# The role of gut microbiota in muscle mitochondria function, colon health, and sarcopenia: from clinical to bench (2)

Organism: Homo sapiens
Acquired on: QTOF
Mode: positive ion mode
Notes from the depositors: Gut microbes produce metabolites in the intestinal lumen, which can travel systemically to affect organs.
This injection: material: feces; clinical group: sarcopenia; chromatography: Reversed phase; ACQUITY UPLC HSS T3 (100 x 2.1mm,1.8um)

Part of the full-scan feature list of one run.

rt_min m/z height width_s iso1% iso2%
7.97 281.247 1.3e3 28 20 -
7.97 332.279 4.8e2 24 - -
7.97 158.997 3.5e2 8 - -
7.97 81.070 3.4e2 5 - -
7.97 327.338 3.2e2 2 - -
7.97 261.101 3.2e2 10 - -
7.98 473.362 7.1e2 3 - -
7.98 529.889 5.8e2 33 - -
7.98 425.340 3.6e2 5 - -
7.98 485.323 2.8e2 4 - -
7.98 462.259 6.2e2 5 - -
8.00 443.350 4.0e2 20 - -
8.00 479.335 2.6e2 4 - -
8.01 525.402 1.1e3 4 - -
8.03 321.240 6.4e2 27 - -
8.03 361.235 3.6e2 7 - -
8.03 518.348 3.6e2 4 - -
8.04 455.314 3.5e2 4 - -
8.04 186.119 2.8e2 3 - -
8.04 99.979 2.8e2 4 - -
8.05 525.317 4.7e2 19 - -
8.06 417.335 5.4e2 3 - -
8.06 81.070 4.1e2 6 - -
8.07 313.237 1.4e3 3 - -
8.07 330.264 7.1e2 3 - -
8.07 457.329 3.9e2 3 - -
8.07 387.326 3.5e2 3 - -
8.09 119.085 4.9e2 3 - -
8.09 453.168 3.5e2 2 - -
8.10 432.238 8.4e2 4 - -
8.11 531.328 3.4e2 9 - -
8.12 314.269 8.0e2 25 - -
8.12 295.190 6.1e2 3 - -
8.13 124.024 7.9e2 35 - -
8.13 89.060 2.9e2 10 - -
8.14 339.251 8.2e2 3 - -
8.14 593.331 2.6e2 6 - -
8.15 341.352 1.3e3 4 - -
8.16 462.258 8.8e2 3 - -
8.16 526.430 2.8e2 15 - -
8.17 549.343 6.6e2 4 - -
8.18 104.993 7.7e2 29 - -
8.18 130.159 5.1e2 115 - -
8.19 158.997 2.9e2 10 - -
8.20 297.242 1.3e3 27 - -
8.20 517.348 5.3e2 19 - -
8.22 319.224 1.1e3 24 - -
8.22 262.981 6.6e2 27 - -
8.22 209.153 2.7e2 2 - -
8.23 107.967 5.1e2 26 - -
8.23 80.948 2.7e2 2 - -
8.23 379.152 5.1e2 2 - -
8.23 298.246 3.0e2 9 - -
8.24 157.974 6.5e2 27 - -
8.24 441.335 5.0e2 18 - -
8.24 81.070 3.4e2 5 - -
8.25 279.232 8.5e2 18 - -
8.25 459.346 5.2e2 15 - -
8.26 503.370 5.3e2 4 - -
8.26 418.389 5.1e2 4 - -
8.27 473.239 1.0e3 3 - -
8.27 516.232 4.9e2 4 - -
8.28 930.482 5.3e2 3 - -
8.28 521.344 6.5e2 12 - -
8.28 945.452 3.4e2 3 - -
8.29 339.268 9.0e2 4 - -
8.29 889.486 4.4e2 2 - -
8.30 410.325 1.4e3 5 28 -
8.30 375.289 1.0e3 4 33 -
8.32 458.263 8.6e2 3 - -
8.32 929.479 7.7e2 4 - -
8.32 867.524 5.6e2 2 - -
8.33 490.245 3.6e2 4 - -
8.34 355.263 9.6e2 3 - -
8.34 501.318 6.1e2 10 - -
8.34 549.375 5.4e2 7 - -
8.34 537.304 4.6e2 2 - -
8.34 517.313 3.5e2 4 - -
8.34 475.303 2.9e2 10 - -
8.35 373.274 1.5e3 3 - -
8.35 803.540 1.4e3 3 57 -
8.35 547.359 8.8e2 5 40 -
8.35 503.370 7.4e2 11 - -
8.36 476.305 1.1e3 3 - -
8.36 477.316 8.1e2 4 - -
8.36 850.608 8.1e2 2 80 -
8.36 828.625 5.9e2 2 - -
8.36 829.630 5.4e2 2 - -
8.36 830.640 5.2e2 3 - -
8.36 503.333 2.5e2 2 - -
8.37 897.674 7.6e2 2 90 -
8.37 545.343 4.1e2 10 - -
8.37 349.197 3.5e2 2 - -
8.37 591.316 3.4e2 4 - -
8.37 479.335 3.2e2 11 - -
8.37 563.350 2.8e2 4 - -
8.38 483.310 4.0e2 9 - -
8.38 593.331 3.2e2 5 - -
8.38 281.247 9.5e2 35 - -
8.38 311.221 4.0e2 18 - -
8.39 251.200 4.3e2 10 - -
8.39 81.070 3.3e2 4 - -
8.40 367.368 3.1e2 4 - -
8.41 468.368 6.5e2 2 - -
8.41 95.086 3.3e2 10 - -
8.42 967.697 1.5e3 3 55 -
8.42 391.336 1.2e3 4 25 -
8.42 427.356 7.1e2 6 - -
8.42 309.258 6.2e2 3 - -
8.42 455.351 5.4e2 3 - -
8.42 314.269 8.7e2 34 - -
8.42 346.331 3.5e2 4 - -
8.42 451.204 3.4e2 2 - -
8.44 335.219 4.7e2 40 - -
8.45 295.227 5.5e2 63 - -
8.45 491.372 3.3e2 2 - -
8.46 694.139 3.0e2 3 - -
8.46 89.060 3.0e2 5 - -
8.47 517.348 7.1e2 30 - -
8.47 385.342 3.6e2 2 - -
8.48 356.352 1.5e3 4 23 -
8.48 424.281 5.6e2 3 - -
8.48 158.997 3.4e2 6 - -
8.48 291.194 3.2e2 6 - -
8.49 441.336 8.8e2 30 34 -
8.49 468.368 8.2e2 3 - -
8.49 372.254 4.2e2 3 - -
8.49 81.070 3.1e2 2 - -
8.50 392.253 5.9e2 3 - -
8.50 457.366 5.2e2 3 - -
8.50 516.337 3.0e2 4 - -
8.51 256.964 9.7e2 31 - -
8.51 157.018 7.0e2 37 - -
8.51 298.246 3.9e2 37 - -
8.51 531.329 3.5e2 2 - -
8.51 240.987 3.3e2 11 - -
8.51 309.205 2.8e2 5 - -
8.52 415.211 1.3e3 3 - -
8.52 437.193 6.3e2 2 - -
8.52 333.203 4.8e2 53 - -
8.52 473.325 4.2e2 4 - -
8.52 459.346 8.0e2 28 - -
8.52 515.334 7.8e2 17 - -
8.52 457.331 6.1e2 19 - -
8.52 320.228 3.4e2 17 - -
8.52 80.948 3.0e2 6 - -
8.54 503.333 3.3e2 4 - -
8.55 555.259 7.4e2 3 - -
8.57 186.119 2.3e2 3 - -
8.57 158.997 2.8e2 4 - -
8.59 541.280 7.0e2 3 - -
8.60 338.967 3.6e2 17 - -
8.61 180.978 1.3e3 50 - -
8.62 475.341 5.2e2 19 - -
8.63 262.981 6.1e2 37 - -
8.63 142.976 5.9e2 52 - -
8.63 351.214 3.7e2 38 - -
8.63 158.964 3.7e2 9 - -
8.64 374.269 1.4e3 3 - -
8.64 245.151 1.1e3 4 - -
8.64 394.235 8.6e2 3 - -
8.64 372.253 5.8e2 5 - -
8.64 445.331 4.1e2 2 - -
8.65 396.250 4.0e2 2 - -
8.66 374.363 2.5e2 2 - -
8.67 101.950 1.1e3 36 - -
8.67 337.235 8.9e2 32 - -
8.67 543.296 8.8e2 3 - -
8.68 280.234 2.5e2 5 - -
8.69 476.274 9.7e2 3 - -
8.69 460.328 5.3e2 3 - -
8.69 229.141 3.3e2 7 - -
8.70 465.281 1.2e3 3 31 -
8.70 293.210 5.6e2 11 - -
8.70 376.321 4.6e2 3 - -
8.71 423.361 8.6e2 3 - -
8.71 523.386 8.2e2 3 - -
8.73 309.205 4.5e2 4 - -
8.74 444.355 5.3e2 24 - -
8.74 189.128 3.6e2 7 - -
8.75 411.361 8.8e2 7 - -
8.77 496.340 5.8e2 4 - -
8.78 455.351 5.4e2 3 - -
8.78 600.414 4.2e2 31 - -
8.78 349.198 2.4e2 3 - -
8.79 487.375 4.9e2 8 - -
8.79 503.335 3.5e2 17 - -
8.79 429.372 3.1e2 6 - -
8.81 82.998 2.8e2 6 - -
8.82 165.091 4.4e2 19 - -
8.82 80.948 4.1e2 39 - -
8.82 158.963 3.9e2 3 - -
8.82 338.967 3.2e2 4 - -
8.82 158.997 3.2e2 4 - -
8.83 316.321 5.6e2 7 - -
8.83 332.279 4.3e2 47 - -
8.83 207.159 3.1e2 13 - -
8.83 81.070 2.8e2 6 - -
8.84 89.060 3.4e2 12 - -
8.85 371.258 5.1e2 5 - -
